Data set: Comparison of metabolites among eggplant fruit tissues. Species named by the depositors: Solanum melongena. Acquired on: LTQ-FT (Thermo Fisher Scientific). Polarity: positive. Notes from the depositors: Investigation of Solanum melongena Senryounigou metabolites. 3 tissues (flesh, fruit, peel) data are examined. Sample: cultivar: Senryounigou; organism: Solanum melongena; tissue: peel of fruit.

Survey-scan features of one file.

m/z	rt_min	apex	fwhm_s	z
235.180	44.74	1.6e4	22	1
235.180	44.97	1.5e4	36	1
235.181	45.24	1.4e4	11	-
235.180	45.53	1.4e4	34	-
378.035	45.76	1.5e4	206	-
685.481	46.09	4.5e3	654	-
380.032	46.18	1.0e4	170	-
235.180	46.37	1.6e4	46	1
1133.745	46.37	7.7e3	535	1
235.181	46.47	1.4e4	11	-
764.531	46.56	6.4e3	32	-
235.180	46.81	1.6e4	34	-
235.180	47.60	1.6e4	35	-
509.287	47.73	4.9e3	49	1
391.284	47.77	2.5e4	40	1
1139.653	48.22	2.5e4	324	1
380.032	48.22	1.1e4	179	1
1123.706	48.22	8.1e3	22	1
702.507	48.22	4.4e3	282	-
235.180	48.26	1.9e4	41	1
235.180	48.59	1.6e4	40	1
608.295	48.92	4.8e3	40	-
235.180	49.02	1.5e4	46	1
607.292	49.11	6.1e3	40	-
235.181	49.45	1.4e4	12	1
235.181	49.69	1.4e4	12	-
1123.706	49.88	5.7e3	29	-
235.180	50.17	1.5e4	23	-
235.180	50.51	1.6e4	46	-
235.181	50.74	1.2e4	11	-
380.032	50.79	7.8e3	60	-
380.032	51.22	9.6e3	25	-
235.181	51.27	1.7e4	11	1
376.038	51.31	1.9e4	1867	1
721.481	51.31	6.7e3	163	-
235.180	51.36	1.8e4	34	-
1118.691	51.83	4.5e3	585	-
235.180	52.07	1.5e4	43	1
235.180	52.30	1.5e4	43	-
378.035	52.45	1.2e4	194	-
